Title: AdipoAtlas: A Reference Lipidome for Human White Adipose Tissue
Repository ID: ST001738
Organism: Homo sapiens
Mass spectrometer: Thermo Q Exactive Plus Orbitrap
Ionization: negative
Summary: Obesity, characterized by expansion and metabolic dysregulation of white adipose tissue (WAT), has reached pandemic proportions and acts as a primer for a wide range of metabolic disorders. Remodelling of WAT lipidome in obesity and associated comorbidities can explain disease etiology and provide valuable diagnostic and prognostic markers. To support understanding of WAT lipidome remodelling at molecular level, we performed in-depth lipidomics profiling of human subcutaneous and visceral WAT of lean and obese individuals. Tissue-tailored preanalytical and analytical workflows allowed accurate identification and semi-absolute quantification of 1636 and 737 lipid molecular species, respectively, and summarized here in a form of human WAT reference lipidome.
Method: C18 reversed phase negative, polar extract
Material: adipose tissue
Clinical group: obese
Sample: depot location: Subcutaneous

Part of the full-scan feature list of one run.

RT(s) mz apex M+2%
718 380.863 3.7e4 -
718 598.855 6.6e4 -
718 646.856 4.9e4 -
718 634.890 3.3e4 -
719 514.893 4.7e5 -
719 508.876 2.1e5 -
719 644.851 1.2e5 -
719 493.336 9.8e4 -
719 432.865 3.7e4 -
719 500.853 3.3e4 -
723 402.885 5.4e4 -
723 915.599 4.2e5 21
723 961.604 2.3e5 -
725 316.887 9.4e4 -
725 978.595 3.9e4 -
725 333.898 3.6e4 -
726 962.608 1.5e5 -
726 951.576 1.3e5 33
726 762.540 4.7e4 -
729 158.975 9.5e5 -
729 506.335 5.5e4 -
730 413.196 5.0e4 -
731 505.332 1.6e5 -
731 686.175 5.0e4 -
732 587.236 6.7e4 -
733 516.427 2.0e5 -
733 618.188 8.1e4 -
734 506.398 9.1e4 29
734 204.124 4.5e4 -
734 652.465 4.3e4 -
734 384.193 3.9e4 -
734 602.210 3.7e4 -
734 446.242 3.5e4 -
734 115.921 9.9e5 -
734 100.933 6.0e5 -
734 116.928 2.7e5 -
734 160.935 2.2e5 -
734 156.981 7.4e4 -
734 187.942 5.5e4 -
734 418.247 5.2e4 -
734 617.184 3.6e4 -
734 117.919 3.6e4 -
735 309.280 8.1e4 -
735 159.939 6.3e4 -
735 549.197 3.5e4 -
736 482.213 8.1e4 -
736 352.255 5.5e4 -
736 265.148 3.3e4 -
736 414.225 7.2e4 -
736 413.222 3.6e4 -
737 284.267 4.6e5 -
737 550.200 6.3e4 -
737 481.209 3.8e4 -
737 398.248 3.5e4 -
737 283.264 2.3e5 -
737 466.235 5.5e4 -
739 160.974 4.1e4 -
743 186.929 2.5e5 -
743 545.226 2.8e5 17
749 536.884 7.5e4 -
749 230.900 3.3e4 -
749 463.896 3.5e4 -
750 850.553 3.7e4 -
750 440.889 2.1e5 -
750 364.877 4.0e4 -
751 666.842 4.5e4 -
752 158.978 6.2e5 -
752 302.899 5.3e4 -
752 352.912 7.1e4 -
752 486.416 5.3e4 -
752 239.949 4.0e4 -
753 955.594 1.0e5 -
753 259.934 5.8e4 -
753 354.909 3.8e4 -
753 234.761 9.7e4 -
754 328.904 3.8e4 -
754 380.863 3.7e4 -
755 134.866 4.5e5 -
755 215.868 3.8e4 -
756 300.902 1.5e5 -
756 510.881 1.3e5 -
756 332.922 9.4e4 -
756 452.862 8.0e4 -
756 560.886 5.9e4 -
756 243.953 4.1e4 -
756 656.825 3.7e4 -
757 148.950 6.3e4 -
757 438.874 5.2e4 -
757 170.833 4.4e4 -
757 634.890 3.5e4 -
757 531.883 3.4e4 -
757 644.851 9.8e4 -
757 512.878 4.6e4 -
757 537.900 3.6e4 -
757 236.759 3.5e4 -
758 395.908 5.8e4 -
758 228.903 4.7e4 -
758 500.853 3.4e4 -
758 102.957 4.1e5 -
758 628.873 4.0e4 -
758 780.826 3.4e4 -
759 572.851 9.8e4 -
759 718.855 8.9e4 -
759 712.838 5.3e4 -
759 167.837 4.2e4 -
759 432.865 3.5e4 -
759 310.931 8.5e5 -
759 957.609 1.5e5 -
759 169.833 3.8e4 -
759 225.897 3.7e4 -
759 358.861 3.6e4 -
760 304.914 2.1e5 -
760 508.876 1.9e5 -
760 656.885 8.8e4 -
760 370.886 7.9e4 -
760 498.916 7.9e4 -
760 598.855 6.5e4 -
760 566.903 5.4e4 -
760 298.887 4.9e4 -
760 469.913 4.5e4 -
760 724.872 3.9e4 -
760 594.854 3.6e4 -
760 498.847 3.8e4 -
760 583.884 3.5e4 -
761 216.937 6.5e4 -
762 232.764 1.2e5 -
762 646.856 4.9e4 -
762 506.861 4.4e4 -
763 230.766 1.1e5 -
763 296.890 8.3e4 -
763 588.837 5.5e4 -
764 640.839 6.3e4 -
764 708.826 3.3e4 -
764 458.868 3.4e4 -
765 521.913 3.4e4 -
765 566.834 3.3e4 -
765 578.869 9.2e4 -
765 786.843 4.7e4 -
765 574.848 3.4e4 -
766 604.872 5.2e4 -
769 409.311 7.0e4 -
770 216.937 4.3e4 -
770 693.509 1.6e5 -
770 760.494 1.2e5 -
770 895.465 8.6e4 -
770 963.452 4.3e4 -
770 889.448 3.7e4 -
770 957.435 3.5e4 -
771 178.978 4.5e5 -
771 206.973 4.2e5 -
771 681.474 4.1e4 45
772 134.866 4.0e5 -
772 759.490 3.1e5 -
772 840.524 2.5e5 -
772 827.478 1.5e5 -
772 986.528 1.2e5 -
772 593.406 8.3e4 -
772 631.479 6.1e4 -
772 908.512 5.5e4 -
772 761.497 3.6e4 -
772 749.462 3.3e4 -
774 804.546 1.7e5 13
774 173.926 4.3e4 -
774 841.528 1.0e5 -
774 842.520 7.3e4 -
775 918.541 4.7e5 15
775 1054.515 4.9e4 -
775 256.955 1.2e5 -
777 867.543 4.6e4 -
777 172.958 6.9e4 -
778 843.524 3.5e4 -
780 216.937 4.5e4 -
783 717.519 7.1e4 -
787 170.833 3.9e4 -
789 356.888 4.1e4 -
791 216.937 5.7e4 -
793 637.432 3.3e4 -
794 134.865 1.1e6 -
799 643.497 7.9e4 -
800 740.393 4.0e4 -
800 714.496 3.4e4 -
801 705.490 4.6e5 11
801 824.475 3.0e5 11
801 802.478 2.2e5 17
801 136.862 2.2e5 -
801 642.493 1.9e5 -
801 746.459 1.4e5 26
801 750.422 5.1e4 -
801 814.446 4.9e4 -
801 740.462 3.4e4 -
805 134.865 1.1e6 -
809 536.884 8.5e4 -
810 462.880 6.8e4 -
810 666.842 4.3e4 -
810 714.844 4.1e4 -
810 628.873 4.1e4 -
814 298.887 6.0e4 -
814 424.911 8.2e4 -
814 512.878 5.1e4 -
815 447.909 5.8e4 -
815 295.954 5.6e4 -
815 448.850 3.3e4 -
815 444.891 7.2e4 -
816 296.890 9.3e4 -
816 394.892 8.0e4 -
816 292.987 3.4e4 -
816 576.864 1.8e5 -
819 134.866 4.0e5 -
819 228.903 5.6e4 -
820 232.764 1.4e5 -
820 644.851 1.3e5 -
820 230.766 1.3e5 -
820 234.912 5.1e4 -
820 323.909 4.3e4 -
820 175.969 3.5e4 -
820 458.879 8.6e4 -
822 356.924 6.1e4 -
822 566.834 4.4e4 -
822 236.759 3.4e4 -
822 498.916 8.2e4 -
822 604.872 6.1e4 -
822 170.833 4.3e4 -
822 537.900 4.2e4 -
822 404.882 3.6e4 -
823 515.897 5.9e4 -
823 129.976 3.3e5 -
824 452.923 6.3e5 -
824 510.881 1.7e5 -
824 288.936 1.1e5 -
825 446.906 6.2e5 -
825 240.929 1.2e5 -
825 376.903 8.5e4 -
825 352.912 8.5e4 -
825 234.761 1.0e5 -
825 296.951 5.9e4 -
828 384.935 7.8e5 -
828 180.973 6.5e5 -
828 514.893 5.2e5 -
828 362.941 4.1e5 -
828 436.877 1.4e5 -
828 656.885 1.2e5 -
828 621.437 6.3e4 -
828 531.883 4.2e4 -
828 580.866 3.6e4 -
828 526.855 3.4e4 -
829 108.935 1.8e5 -
829 121.944 3.9e4 -
831 395.908 6.2e4 -
831 215.868 4.1e4 -
832 378.918 1.1e6 -
832 238.932 3.8e5 -
832 372.901 1.4e5 -
832 468.896 1.0e5 -
832 218.934 3.3e4 -
832 170.944 8.8e4 -
833 310.931 8.6e5 -
833 400.909 7.8e4 -
833 216.937 7.7e4 -
833 588.837 5.9e4 -
833 572.851 1.2e5 -
833 578.869 1.1e5 -
834 504.864 1.4e5 -
834 640.839 6.4e4 -
834 380.863 4.1e4 -
835 379.922 8.0e4 -
835 312.875 5.7e4 -
835 498.847 4.4e4 -
835 420.899 3.3e4 -
835 102.957 4.3e5 -
835 520.910 4.0e5 -
835 582.881 3.4e5 -
835 374.906 2.3e5 -
835 430.928 1.2e5 -
835 708.826 4.3e4 -
835 167.837 3.9e4 -
835 246.936 3.8e4 -
836 463.896 4.7e4 -
838 308.916 1.4e5 -
838 469.913 5.3e4 -
838 358.861 3.5e4 -
838 243.953 3.8e4 -
838 380.923 3.3e4 -
839 500.853 4.1e4 -
840 453.926 5.7e4 -
841 306.919 4.1e5 -
841 327.921 5.1e4 -
841 230.900 3.7e4 -
842 396.891 5.5e4 -
842 506.861 5.1e4 -
842 146.966 1.3e5 -
842 317.951 9.2e4 -
842 598.855 7.1e4 -
842 364.938 6.8e4 -
842 284.925 5.5e4 -
842 574.848 4.1e4 -
842 432.865 4.1e4 -
843 368.889 2.3e5 -
843 560.886 6.0e4 -
843 311.934 5.6e4 -
843 530.867 8.2e4 -
844 442.894 1.9e5 -
844 792.860 3.3e4 -
844 243.947 7.3e4 -
844 244.888 6.4e4 -
844 646.856 6.0e4 -
844 521.913 4.9e4 -
844 364.877 4.7e4 -
845 451.292 1.2e5 -
845 634.890 4.0e4 -
845 769.502 3.4e4 -
846 216.937 5.9e4 -
846 430.860 3.4e4 -
849 216.937 6.3e4 -
852 438.874 5.6e4 -
852 144.895 3.7e4 -
852 104.954 1.6e5 -
853 366.875 3.4e4 -
855 354.909 4.3e4 -
855 197.963 7.9e4 -
855 401.925 6.4e4 -
855 656.825 4.5e4 -
855 136.872 4.4e4 -
856 566.903 7.0e4 -
856 520.849 6.7e4 -
856 169.833 3.4e4 -
856 322.904 1.7e5 -
856 333.938 9.4e4 -
856 594.854 5.2e4 -
859 526.866 6.7e4 -
860 588.898 2.6e5 -
860 650.868 2.0e5 -
860 390.892 1.3e5 -
860 718.855 1.1e5 -
860 265.951 6.5e4 -
861 216.937 5.5e4 -
862 176.923 3.6e4 -
862 526.426 4.3e4 -
863 848.813 3.4e4 -
864 543.438 6.3e5 6
864 552.444 1.6e5 -
864 480.441 1.5e5 -
864 594.435 8.3e4 -
864 786.843 6.2e4 -
864 596.411 4.4e4 -
864 780.826 4.4e4 -
864 250.965 3.6e4 -
865 640.425 1.0e5 -
865 318.952 3.6e4 -
865 625.364 3.5e4 -
866 551.448 3.4e4 -
866 518.425 1.1e5 -
866 160.976 1.0e5 -
866 492.899 7.0e4 -
866 385.939 6.1e4 -
866 595.438 4.2e4 -
866 854.830 3.5e4 -
866 615.336 3.4e4 -
867 264.934 4.8e4 -
867 641.428 4.7e4 -
867 712.838 6.5e4 -
867 724.872 6.0e4 -
868 526.427 4.3e4 -
870 239.060 4.5e4 -
873 1207.766 5.8e4 -
873 216.937 5.6e4 -
875 819.518 4.4e4 -
876 552.463 1.1e5 -
877 505.372 4.0e4 -
877 160.976 1.1e5 -
877 777.493 4.8e4 -
877 849.492 3.7e4 -
879 135.011 4.3e4 -
879 659.511 6.5e4 -
879 991.484 6.5e4 -
879 693.471 5.3e4 -
880 787.522 4.4e5 12
880 855.509 2.6e5 11
880 923.497 1.4e5 -
880 709.506 5.6e4 -
880 917.480 4.7e4 -
880 985.467 4.4e4 -
880 1059.471 4.2e4 -
880 845.480 3.9e4 31
882 134.865 1.1e6 -
883 216.937 4.5e4 -
885 160.976 1.0e5 -
887 1151.705 4.1e4 -
889 722.498 3.5e4 -
890 950.515 7.0e4 -
890 875.508 5.6e4 -
890 115.021 3.9e4 -
891 736.525 3.8e4 -
892 654.518 4.3e4 -
892 1079.469 3.5e4 -
892 813.537 5.9e5 -
892 949.512 1.4e5 -
892 882.528 1.3e5 -
892 735.521 7.2e4 -
892 1011.482 4.4e4 -
892 1018.503 3.9e4 -
